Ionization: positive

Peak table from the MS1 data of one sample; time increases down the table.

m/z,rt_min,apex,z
130.966,12.17,1.6e1,-
117.958,12.17,1.3e1,-
243.888,12.18,1.8e1,-
114.017,12.18,7.1e0,-
142.985,12.19,1.2e1,-
112.515,12.20,2.0e1,-
178.990,12.20,1.0e1,-
277.176,12.21,2.5e1,-
262.148,12.21,1.1e1,-
115.965,12.22,2.7e1,-
101.071,12.22,1.3e1,-
313.902,12.22,1.1e1,-
416.302,12.22,9.1e0,-
528.401,12.22,8.1e0,-
184.986,12.23,4.0e1,-
576.413,12.23,7.7e0,-
371.275,12.24,2.4e1,-
141.984,12.24,1.9e1,-
101.509,12.24,1.3e1,-
100.011,12.24,1.3e1,-
137.973,12.24,1.1e1,-
102.091,12.24,7.1e0,-
158.962,12.25,4.9e1,-
114.969,12.25,8.1e0,-
130.969,12.26,2.0e1,-
327.254,12.26,1.2e1,-
137.962,12.26,9.4e0,-
144.991,12.26,9.1e0,-
125.966,12.27,1.2e1,-
112.957,12.28,1.3e1,-
101.009,12.28,9.0e0,-
112.519,12.29,2.6e1,-
100.008,12.29,1.3e1,-
138.973,12.29,8.5e0,-
579.284,12.30,2.2e1,-
145.955,12.30,1.5e1,-
111.981,12.30,1.2e1,-
113.961,12.31,4.2e1,-
182.968,12.31,3.9e1,-
241.888,12.31,2.5e1,-
186.952,12.31,1.9e1,-
394.349,12.31,1.5e1,-
101.962,12.31,7.1e0,-
143.964,12.34,3.6e1,-
140.995,12.34,2.8e1,-
142.986,12.34,1.5e1,-
145.949,12.35,1.9e1,-
141.958,12.37,3.8e1,-
144.977,12.37,7.1e0,-
158.963,12.38,4.8e1,-
111.522,12.38,4.2e1,-
245.879,12.38,1.0e1,-
243.884,12.40,1.6e1,-
113.015,12.41,2.8e1,-
130.970,12.41,1.6e1,-
112.956,12.41,1.0e1,-
335.263,12.42,2.2e1,-
184.983,12.43,3.8e1,-
165.984,12.43,1.9e1,-
114.017,12.43,1.2e1,-
117.958,12.44,1.6e1,-
130.964,12.44,1.5e1,-
113.965,12.45,4.6e1,-
241.887,12.45,2.3e1,-
101.972,12.45,9.1e0,-
556.432,12.46,1.2e1,-
184.987,12.46,4.1e1,-
143.960,12.46,4.1e1,-
140.947,12.46,1.0e1,-
156.987,12.47,1.5e1,-
371.269,12.47,9.1e0,-
163.991,12.48,8.0e0,-
125.978,12.49,9.1e0,-
110.017,12.50,3.6e1,-
115.965,12.50,3.4e1,-
145.957,12.50,2.4e1,-
115.968,12.51,3.1e1,-
137.967,12.51,1.6e1,-
113.013,12.52,2.2e1,-
130.009,12.52,7.1e0,-
301.140,12.53,1.1e1,-
101.009,12.53,1.1e1,-
153.982,12.54,8.1e0,-
241.889,12.55,2.0e1,-
147.955,12.55,7.1e0,-
144.980,12.56,1.2e1,-
117.960,12.56,1.2e1,-
540.445,12.56,1.0e1,-
223.993,12.57,1.9e1,-
473.353,12.58,1.3e1,-
154.963,12.58,1.2e1,-
130.968,12.59,1.3e1,-
424.354,12.60,9.1e0,-
113.966,12.61,3.1e1,-
140.995,12.61,2.9e1,-
100.963,12.61,9.9e0,-
114.015,12.61,8.1e0,-
496.415,12.61,7.1e0,-
284.915,12.62,1.2e1,-
169.979,12.63,7.1e0,-
128.952,12.63,2.2e1,-
142.994,12.63,1.5e1,-
159.966,12.64,1.3e1,-
125.970,12.64,1.1e1,-
149.024,12.65,3.0e1,-
115.967,12.65,3.0e1,-
140.949,12.65,1.0e1,-
452.375,12.65,1.0e1,-
184.987,12.66,4.4e1,-
100.013,12.67,1.7e1,-
110.018,12.68,3.4e1,-
241.887,12.68,2.7e1,1
158.000,12.68,1.2e1,-
496.418,12.68,9.1e0,-
158.958,12.68,3.1e1,-
165.990,12.68,2.0e1,-
473.347,12.69,2.1e1,-
124.954,12.70,9.1e0,-
143.962,12.71,4.7e1,-
140.953,12.72,1.3e1,-
140.993,12.73,2.6e1,-
101.505,12.73,1.3e1,-
165.985,12.74,1.9e1,-
363.308,12.74,1.1e1,-
245.882,12.74,1.0e1,-
241.890,12.76,2.1e1,-
128.954,12.76,2.1e1,-
138.981,12.76,1.3e1,-
473.342,12.78,2.0e1,-
142.993,12.78,1.3e1,-
126.975,12.78,8.1e0,-
141.962,12.79,5.2e1,-
156.989,12.79,1.3e1,-
112.519,12.79,3.1e1,-
337.269,12.79,2.0e1,-
363.318,12.79,1.7e1,-
102.090,12.79,8.1e0,-
260.897,12.80,1.2e1,-
438.388,12.80,1.2e1,-
245.889,12.81,1.1e1,-
154.965,12.81,1.1e1,-
241.883,12.82,2.4e1,-
213.887,12.83,7.1e0,-
128.950,12.84,1.8e1,-
407.340,12.84,1.3e1,-
113.016,12.85,2.6e1,-
114.964,12.85,7.1e0,-
184.984,12.85,4.2e1,-
424.374,12.87,1.8e1,-
138.974,12.87,1.3e1,-
364.318,12.87,1.0e1,-
100.959,12.87,9.1e0,-
115.967,12.88,2.8e1,-
363.312,12.88,2.4e1,-
101.008,12.88,1.3e1,-
154.991,12.88,1.2e1,-
100.014,12.89,2.1e1,-
101.502,12.89,1.0e1,-
182.968,12.90,3.4e1,-
112.520,12.90,2.6e1,-
113.014,12.90,3.1e1,-
474.327,12.90,8.1e0,-
430.325,12.90,8.1e0,-
380.343,12.91,1.3e1,-
337.281,12.92,4.1e1,-
394.350,12.92,1.5e1,-
101.967,12.92,7.1e0,-
340.358,12.96,1.4e1,-
341.263,12.96,1.0e1,-
100.960,12.96,9.7e0,-
160.978,12.96,8.1e0,-
284.913,12.96,1.4e1,-
128.953,12.97,1.3e1,-
178.995,12.97,1.0e1,-
100.012,12.99,1.8e1,-
101.070,12.99,1.6e1,-
156.991,13.00,1.4e1,-
341.271,13.01,1.1e1,-
143.960,13.02,4.7e1,-
492.276,13.02,7.1e0,-
138.977,13.03,1.4e1,-
115.964,13.04,3.3e1,-
111.980,13.04,1.1e1,-
140.998,13.05,3.3e1,-
101.074,13.05,1.8e1,-
526.433,13.05,8.1e0,-
429.322,13.06,1.6e1,-
549.425,13.06,8.1e0,-
101.508,13.07,1.3e1,-
614.484,13.07,8.1e0,-
510.279,13.07,7.1e0,-
113.016,13.08,3.1e1,-
112.965,13.08,1.0e1,-
100.509,13.11,6.4e1,-
140.993,13.12,3.7e1,-
145.958,13.12,2.1e1,-
138.970,13.12,1.3e1,-
102.510,13.12,8.2e0,-
100.013,13.12,1.7e1,-
380.337,13.12,8.1e0,-
110.018,13.15,3.4e1,-
182.969,13.15,3.2e1,-
137.964,13.15,1.1e1,-
156.989,13.16,2.0e1,-
182.188,13.16,9.1e0,-
154.994,13.16,8.1e0,-
429.329,13.17,1.3e1,-
243.884,13.18,3.1e1,-
101.507,13.18,1.8e1,-
137.968,13.18,1.6e1,-
186.973,13.19,3.3e1,-
101.008,13.19,1.1e1,-
223.985,13.23,1.6e1,-
125.969,13.23,1.4e1,-
112.965,13.23,8.1e0,-
130.972,13.23,8.1e0,-
115.962,13.24,2.7e1,-
137.963,13.24,1.4e1,-
256.911,13.24,1.4e1,-
284.908,13.25,1.4e1,-
130.964,13.25,1.2e1,-
241.890,13.26,3.0e1,-
482.396,13.26,1.1e1,-
100.014,13.27,2.1e1,-
142.990,13.27,1.6e1,-
156.988,13.28,1.2e1,-
243.888,13.28,3.3e1,-
435.239,13.29,7.7e0,-
100.010,13.30,1.9e1,-
128.956,13.33,1.1e1,-
112.971,13.34,9.1e0,-
141.957,13.34,3.4e1,-
223.993,13.34,2.4e1,-
101.010,13.35,1.1e1,-
570.452,13.35,9.6e0,-
110.519,13.35,8.1e0,-
145.957,13.36,2.4e1,-
245.880,13.36,2.0e1,-
144.988,13.36,1.0e1,-
101.963,13.36,9.1e0,-
438.390,13.37,7.1e0,-
111.979,13.38,9.7e0,-
102.128,13.38,8.1e0,-
112.516,13.39,3.4e1,-
337.278,13.39,3.0e1,-
256.918,13.39,1.6e1,-
156.993,13.39,1.0e1,-
100.958,13.40,9.1e0,-
101.071,13.41,2.0e1,-
452.413,13.41,7.1e0,-
243.889,13.43,3.9e1,-
110.017,13.43,3.3e1,-
443.337,13.44,1.3e1,-
182.190,13.44,9.1e0,-
141.957,13.45,3.6e1,-
539.195,13.45,2.8e1,-
465.263,13.45,5.0e1,-
145.955,13.45,2.9e1,-
113.967,13.45,2.8e1,-
241.887,13.45,2.4e1,-
140.955,13.47,9.1e0,-
304.986,13.48,8.1e0,-
143.961,13.49,6.1e1,-
245.883,13.49,2.0e1,-
300.985,13.49,8.1e0,-
101.508,13.50,1.2e1,-
313.904,13.50,1.1e1,-
142.990,13.50,1.8e1,-
302.985,13.51,2.2e1,-
182.967,13.53,3.1e1,-
540.186,13.53,1.0e1,-
128.958,13.53,8.8e0,-
117.961,13.54,1.7e1,-
112.966,13.54,1.2e1,-
157.999,13.54,1.0e1,-
270.093,13.55,2.2e1,-
141.981,13.56,4.0e1,-
113.016,13.57,3.6e1,-
536.183,13.57,1.3e1,-
186.978,13.58,3.7e1,-
115.966,13.59,4.2e1,-
144.975,13.59,1.7e1,-
140.952,13.60,9.4e0,-
128.952,13.61,1.2e1,-
506.245,13.61,1.8e1,-
102.507,13.61,8.1e0,-
101.505,13.62,1.1e1,-
141.955,13.63,2.8e1,-
125.965,13.63,1.1e1,-
313.260,13.63,9.1e0,-
101.009,13.64,1.4e1,-
443.331,13.65,1.7e1,-
408.376,13.65,1.0e1,-
242.893,13.65,8.1e0,-
112.518,13.66,4.7e1,-
337.276,13.66,2.5e1,-
145.960,13.67,2.5e1,-
100.012,13.67,2.2e1,-
380.339,13.67,8.1e0,-
154.967,13.69,1.3e1,-
141.988,13.70,3.0e1,-
466.264,13.70,2.7e1,-
117.963,13.70,1.2e1,-
270.098,13.72,3.3e1,-
101.508,13.72,1.6e1,-
156.989,13.72,1.5e1,-
509.285,13.72,1.3e1,-
137.968,13.72,1.3e1,-
312.265,13.72,5.9e1,-
223.992,13.72,1.8e1,-
879.665,13.72,8.7e0,-
466.261,13.73,2.7e1,-
145.954,13.73,2.4e1,-
165.989,13.73,2.1e1,-
291.609,13.73,1.2e1,-
143.962,13.74,4.9e1,-
483.273,13.74,4.4e1,-
304.975,13.74,1.7e1,-
422.378,13.75,1.4e1,-
114.018,13.75,1.1e1,-
102.090,13.75,7.2e0,-
178.985,13.75,7.1e0,-
111.521,13.76,6.2e1,-
639.121,13.76,2.1e1,-
539.195,13.77,6.3e1,-
536.194,13.77,1.6e1,-
291.615,13.77,1.1e1,-
140.995,13.78,4.4e1,-
186.979,13.78,2.9e1,-
117.958,13.78,1.3e1,-
336.319,13.78,1.3e1,-
505.255,13.79,5.6e1,-
541.183,13.79,3.9e1,-
270.100,13.79,3.5e1,-
145.957,13.79,2.7e1,-
101.012,13.80,9.1e0,-
632.608,13.80,7.1e0,-
505.260,13.81,5.7e1,-
541.191,13.81,2.8e1,-
241.883,13.81,2.0e1,-
338.350,13.82,7.9e0,-
496.424,13.83,1.7e1,-
751.517,13.83,1.1e1,-
482.390,13.83,1.1e1,-
408.367,13.83,1.6e1,-
243.881,13.84,4.2e1,-
290.607,13.84,2.1e1,-
592.585,13.84,9.1e0,-
128.955,13.84,8.1e0,-
543.196,13.84,7.3e0,-
117.964,13.85,1.7e1,-
747.549,13.85,9.1e0,-
284.921,13.86,1.8e1,-
114.015,13.86,1.3e1,-
113.966,13.87,2.1e1,-
715.194,13.87,8.1e0,-
165.989,13.88,2.5e1,-
223.990,13.88,2.2e1,-
746.547,13.88,1.4e1,-
110.016,13.89,2.2e1,-
137.967,13.89,1.2e1,-
319.287,13.89,9.1e0,-
622.639,13.89,7.2e0,-
114.012,13.89,1.2e1,-
790.597,13.90,1.5e1,-
746.584,13.91,1.3e1,-
634.621,13.91,8.1e0,-
182.965,13.92,3.2e1,-
663.453,13.92,8.1e0,-
142.989,13.94,2.0e1,-
143.961,13.94,6.3e1,-
110.019,13.94,2.3e1,-
417.240,13.94,9.1e0,-
101.507,13.95,1.3e1,-
223.993,13.96,2.4e1,-
243.887,13.97,5.5e1,-
101.072,13.97,2.0e1,-
715.186,13.97,9.1e0,-
570.447,14.00,1.1e1,-
128.951,14.00,8.1e0,-
245.884,14.01,2.1e1,-
114.018,14.01,1.4e1,-
702.530,14.01,9.6e0,-
178.994,14.01,7.1e0,-
492.434,14.02,7.1e0,-
243.887,14.03,4.6e1,-
510.421,14.04,8.1e0,-
145.956,14.05,3.5e1,-
144.982,14.05,1.7e1,-
313.899,14.07,1.2e1,-
364.331,14.07,1.0e1,-
243.884,14.11,5.3e1,-
186.979,14.11,3.6e1,-
182.969,14.11,2.8e1,-
746.566,14.12,1.4e1,-
101.503,14.12,9.0e0,-
540.558,14.13,1.0e1,-
478.449,14.13,8.1e0,-
279.236,14.14,2.9e1,-
335.162,14.14,1.3e1,-
